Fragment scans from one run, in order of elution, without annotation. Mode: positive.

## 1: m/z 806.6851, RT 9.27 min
strong (>30%): 184.074 575.501 806.687
medium (5-30%): 495.442 519.448 521.458 547.470 549.489 577.516 603.532 623.500 747.490 771.656 789.657 789.684
weak (<5%): 493.433 533.429 601.511 721.475 788.711

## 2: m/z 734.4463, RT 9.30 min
strong (>30%): 734.447
medium (5-30%): 165.091 275.038 306.081
weak (<5%): 129.069 158.976 428.362 429.375 732.111

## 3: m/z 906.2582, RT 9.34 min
strong (>30%): 906.260
medium (5-30%): 341.019 355.071 429.087
weak (<5%): 147.065 207.033 221.083 281.050 295.105 326.966 400.992 415.035 489.041 503.106 577.140 889.231 903.409

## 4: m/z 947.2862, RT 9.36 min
strong (>30%): 947.289
medium (5-30%): 753.199
weak (<5%): 59.063

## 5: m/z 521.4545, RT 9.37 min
strong (>30%): 521.456
medium (5-30%): 281.037 505.111
weak (<5%): 57.078 123.117

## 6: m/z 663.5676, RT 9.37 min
strong (>30%): 369.352 495.267 663.562
medium (5-30%): 161.130 277.218 295.226 551.328 607.391
weak (<5%): 147.116 215.177 229.195 243.205 251.047 381.345 439.197 439.218 607.408 645.650

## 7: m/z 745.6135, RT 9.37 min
strong (>30%): 745.613
medium (5-30%): 59.067 184.075 184.083 489.367 604.539 727.617
weak (<5%): 341.015

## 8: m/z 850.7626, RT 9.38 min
strong (>30%): 505.433 522.522 551.471 577.506 591.527 799.632 832.744 833.669 833.692
medium (5-30%): 184.073 529.419 531.447 547.354 563.500 577.479 577.532 578.509 591.497 621.493 656.688 815.647 832.781

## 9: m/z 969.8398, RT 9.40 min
strong (>30%): 969.830
medium (5-30%): 184.074
weak (<5%): 195.033 685.554 713.595 909.474 909.617 934.783 951.782

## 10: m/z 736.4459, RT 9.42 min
strong (>30%): 736.444
medium (5-30%): 165.092 277.036 308.081
weak (<5%): 160.972 166.096 179.106 275.045 276.044 306.078 307.084 428.361 428.373 429.369 459.415 734.106 734.143 734.868

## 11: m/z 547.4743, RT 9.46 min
strong (>30%): 547.469
medium (5-30%): 305.160 427.025

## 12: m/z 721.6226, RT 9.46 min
strong (>30%): 721.627
medium (5-30%): 59.064 451.218 580.560
weak (<5%): 124.937 296.335 421.254 580.535

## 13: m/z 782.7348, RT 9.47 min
strong (>30%): 184.073 782.724
medium (5-30%): 495.441 521.457 523.468 549.497 551.501 599.498 723.495
weak (<5%): 780.059

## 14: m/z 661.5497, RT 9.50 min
strong (>30%): 661.548
medium (5-30%): 293.212
weak (<5%): 293.195

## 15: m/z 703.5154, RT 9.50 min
strong (>30%): 184.071 509.305 509.333
medium (5-30%): 81.073 349.272 685.300

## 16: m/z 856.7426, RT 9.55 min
strong (>30%): 547.473 761.503 791.552 839.669
medium (5-30%): 59.063 184.072 521.275 545.462 549.488 551.499 557.424 562.495 569.459 575.497 599.505 600.509 611.472 673.526 761.524 773.544 797.505 803.574

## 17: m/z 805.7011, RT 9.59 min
strong (>30%): 805.699
medium (5-30%): 622.486 745.588 745.623 746.487 787.663
weak (<5%): 59.063 59.082 184.071 221.049 222.050 223.048 473.330 474.345 506.421 508.436 525.481 548.473 549.399 601.526 604.528 733.597

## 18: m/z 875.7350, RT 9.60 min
strong (>30%): 523.474 601.529 603.533 799.641 815.665 857.706
medium (5-30%): 59.064 184.075 259.206 539.506 547.339 561.358 563.494 575.499 576.497 577.511 601.516 602.505 619.506 799.604 815.694 857.784

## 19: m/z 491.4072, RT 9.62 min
strong (>30%): 491.413
medium (5-30%): 195.035
weak (<5%): 135.114 195.071 431.096

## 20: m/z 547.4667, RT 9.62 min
strong (>30%): 81.075 195.036 427.005

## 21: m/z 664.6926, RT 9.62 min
strong (>30%): 629.536 646.680 664.698
medium (5-30%): 296.336 368.382 383.137 496.260 551.322 552.340 608.398
weak (<5%): 124.971 268.294 646.581

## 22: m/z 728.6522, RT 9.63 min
strong (>30%): 165.092 663.424 728.650
medium (5-30%): 429.368
weak (<5%): 454.400 455.402

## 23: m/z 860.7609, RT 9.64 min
strong (>30%): 549.487
medium (5-30%): 573.487 575.503 601.516 843.705
weak (<5%): 547.471

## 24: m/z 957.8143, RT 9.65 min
strong (>30%): 957.807
medium (5-30%): 59.064 195.034 571.471 595.473 597.492 621.484 872.680 897.696 916.705
weak (<5%): 117.071 184.072 339.283 597.474 603.532 617.518 623.473 763.583 897.640 899.682 899.716 922.747

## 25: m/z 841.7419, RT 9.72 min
strong (>30%): 495.437 496.442 601.517 602.519 824.682
medium (5-30%): 519.439 520.443 521.453 542.425 543.441 544.440 545.457 567.443 568.442 573.484 574.489 575.500 576.507 596.470 604.537 624.505 806.664

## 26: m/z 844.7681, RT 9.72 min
strong (>30%): 545.452 546.458 547.464 548.474 549.478 572.473 573.479 598.492 599.494 601.508 827.702
medium (5-30%): 261.221 262.224 543.439 544.442 571.469 574.490 575.495 597.485 600.506 809.695 842.053

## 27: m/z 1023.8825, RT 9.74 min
strong (>30%): 1023.884
medium (5-30%): 184.072
weak (<5%): 195.035 196.039 621.479 659.497 741.635 767.639 769.670

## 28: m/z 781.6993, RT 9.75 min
strong (>30%): 781.694
medium (5-30%): 184.075 466.399 523.510 580.524 598.486 722.476 746.628
weak (<5%): 59.065 185.073 223.039 467.397 475.325 481.392 481.418 495.448 523.461 566.528 576.506 580.549

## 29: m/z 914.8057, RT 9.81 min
strong (>30%): 601.516 602.520 603.526 604.538 605.541 897.745
medium (5-30%): 339.291 577.515 614.487 615.488 627.519
weak (<5%): 340.294 578.529 599.495 879.719

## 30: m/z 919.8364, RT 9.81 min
strong (>30%): 573.486 574.490 597.485 598.490 599.502 600.506 621.488 622.489 624.504 902.731
medium (5-30%): 285.221 311.244 337.275 338.278 620.477 620.529 623.504 626.521 647.503 648.507 884.721 916.842

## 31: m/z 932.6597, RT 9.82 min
strong (>30%): 847.677 874.697 923.707 932.651
medium (5-30%): 619.472 643.485 647.503 874.748
weak (<5%): 621.493 915.624

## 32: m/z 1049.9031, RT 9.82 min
strong (>30%): 1049.890
medium (5-30%): 184.073 1031.908
weak (<5%): 399.245 613.616 767.633 769.632 793.685 873.699 996.645

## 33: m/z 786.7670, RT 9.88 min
strong (>30%): 184.074 786.767
medium (5-30%): 236.239 264.270 502.501 516.514 530.530 784.094

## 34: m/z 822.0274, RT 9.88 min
strong (>30%): 521.449 522.457 523.463 524.466 547.464 548.469 549.478 550.480 575.495 576.498 577.510 804.704
medium (5-30%): 519.438 520.443 546.460 551.494 574.491 578.509 602.519 603.523 604.527
weak (<5%): 573.487

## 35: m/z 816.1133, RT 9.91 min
strong (>30%): 427.011 428.016 603.024 604.032 621.043 622.043 798.061
medium (5-30%): 184.074 324.909

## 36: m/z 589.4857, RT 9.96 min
strong (>30%): 201.042 313.276 395.074 589.485
medium (5-30%): 81.073 197.082 217.202 231.215 235.208
weak (<5%): 140.989

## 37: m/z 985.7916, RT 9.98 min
strong (>30%): 900.711 925.728 927.734 985.795
medium (5-30%): 925.676 949.723
weak (<5%): 195.035 573.482 875.689 949.691

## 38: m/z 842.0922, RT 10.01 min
strong (>30%): 554.516 838.713
medium (5-30%): 184.075 236.241 523.476 551.500 552.494 559.562 561.486 562.498 573.486 577.533 579.537 580.528 587.508 587.568 599.504 629.999 824.028

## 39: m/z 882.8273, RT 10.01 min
strong (>30%): 561.488 865.726
medium (5-30%): 287.236 299.259 337.276 549.488 563.503 573.487 583.471 585.489 587.504 589.521 597.489 609.490 611.504 623.503 864.816
weak (<5%): 269.227 595.471 625.519

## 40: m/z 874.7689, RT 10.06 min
strong (>30%): 874.768
medium (5-30%): 575.496 576.504 577.506 600.500 601.509 857.741
weak (<5%): 549.481 551.489 573.479 574.486 578.509 578.527 579.521 580.525 598.497 599.499 602.514 602.536 603.534 839.718 872.016

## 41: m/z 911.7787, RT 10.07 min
strong (>30%): 599.504 911.774
medium (5-30%): 59.064 597.488 601.518 625.516 826.695 879.739
weak (<5%): 263.239 337.270 339.290 521.449 573.492 575.497 577.507 589.503 590.513 603.527 623.500 861.732 893.867 896.760

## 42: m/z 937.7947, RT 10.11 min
strong (>30%): 937.785
medium (5-30%): 852.717
weak (<5%): 59.065 525.429 563.495 589.494 598.486 603.512 611.511 652.558 919.815 919.855 920.745 920.837

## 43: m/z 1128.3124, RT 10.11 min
strong (>30%): 1128.309
medium (5-30%): 355.068 429.091 503.107 623.517 625.518
weak (<5%): 221.086 281.047 295.106 341.016 400.985 428.935 651.152 1111.299

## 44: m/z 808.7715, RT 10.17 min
strong (>30%): 509.456 523.470 535.470 537.486 549.486 563.502
medium (5-30%): 521.455 577.517
weak (<5%): 591.530

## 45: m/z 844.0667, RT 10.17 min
strong (>30%): 236.238 262.248 264.263 585.588 586.583 588.598
medium (5-30%): 184.076 236.230 263.259 561.568

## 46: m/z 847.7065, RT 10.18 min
strong (>30%): 548.475 549.488 550.491 573.487 574.491 575.502 576.506 602.522
medium (5-30%): 547.472 551.504 552.506 578.521 601.519 604.537 830.732
weak (<5%): 577.519 812.718

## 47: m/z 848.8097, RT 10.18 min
strong (>30%): 548.475 549.483 550.491 551.495 574.490 575.496 576.507 577.510 603.526
medium (5-30%): 547.473 552.506 553.512 573.487 578.519 579.525 601.514 602.522 813.722 831.734
weak (<5%): 604.538 605.540

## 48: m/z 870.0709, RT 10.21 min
strong (>30%): 264.268 265.262 265.277 266.274 575.508 586.595 587.591 588.598 589.601
medium (5-30%): 265.247 288.238 564.558 573.490 579.529 589.581 589.625 599.506 613.510 867.026

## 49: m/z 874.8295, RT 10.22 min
strong (>30%): 574.492 575.498 576.507 577.510 600.507 601.511 857.751
medium (5-30%): 573.488 578.523 579.526 599.503 602.522 603.526 839.739 871.998
weak (<5%): 263.236

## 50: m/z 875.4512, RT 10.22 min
strong (>30%): 575.498 576.507 577.511 600.507 601.509 857.754
medium (5-30%): 573.485 574.492 578.520 579.525 599.504 602.521 603.527 839.737 858.751
weak (<5%): 604.530

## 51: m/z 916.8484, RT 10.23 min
strong (>30%): 599.502 601.517 603.534 605.550
medium (5-30%): 262.253 339.288 575.501 612.606 881.760 898.860 899.766
weak (<5%): 264.270 625.514 636.628

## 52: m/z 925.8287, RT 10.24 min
strong (>30%): 577.512 578.520 579.526 580.528 602.522 625.512 626.516 627.532 628.536 651.525 908.774
medium (5-30%): 576.506 599.503 600.508 601.519 603.529 604.535 605.544 624.508 650.522 652.528 922.858

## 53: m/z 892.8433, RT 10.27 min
strong (>30%): 577.518 892.844
medium (5-30%): 262.253 264.266 549.484 605.550 612.607 866.726
weak (<5%): 575.499 593.515 603.528 610.489 612.494 619.529 624.500 636.628 874.856 875.762 889.909 890.000

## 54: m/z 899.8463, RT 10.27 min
strong (>30%): 599.503 600.506 601.518 602.521 603.534 604.537 626.521 882.761
medium (5-30%): 261.221 339.290 550.490 575.503 576.506 578.522 598.490 625.518 628.538 864.750 896.925
weak (<5%): 340.293 577.518 597.486

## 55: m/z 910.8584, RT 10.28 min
strong (>30%): 589.518 893.757
medium (5-30%): 269.227 287.238 339.288 563.504 577.518 591.532 601.517 606.618 611.502 612.607 613.519 623.502 625.520 630.619 637.516 828.710 892.845 904.741
weak (<5%): 203.179 327.292

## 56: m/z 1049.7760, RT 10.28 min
strong (>30%): 195.036 601.520 603.535 649.516
medium (5-30%): 201.151 265.251 311.241 339.287 363.287 625.510 627.539 651.523 891.742 931.783 1049.766
weak (<5%): 649.489

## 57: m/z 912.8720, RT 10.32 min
strong (>30%): 599.505 615.532 632.632 895.774 912.870
medium (5-30%): 564.499 565.514 567.523 587.502 589.519 601.515 603.534 613.516 617.547 625.513 627.532 630.620 650.643 827.706 854.727 894.864 903.743

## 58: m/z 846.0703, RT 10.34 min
strong (>30%): 264.268 265.276 266.275 575.506 588.594 589.593 827.716 827.773
medium (5-30%): 135.114 311.284 491.358 545.474 551.495 573.476 577.518 587.598 589.488 743.608

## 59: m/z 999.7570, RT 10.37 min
strong (>30%): 575.492 652.543 653.560
medium (5-30%): 168.990 195.033 195.047 311.238 601.517 601.540 879.742 939.751

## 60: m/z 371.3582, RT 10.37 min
strong (>30%): 116.969 195.037 329.007
medium (5-30%): 184.855 266.999 268.951 310.995 353.043 355.071 371.359
weak (<5%): 118.986

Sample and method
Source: Homo sapiens
Sample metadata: method: QTOF positive mode; material: plasma
Data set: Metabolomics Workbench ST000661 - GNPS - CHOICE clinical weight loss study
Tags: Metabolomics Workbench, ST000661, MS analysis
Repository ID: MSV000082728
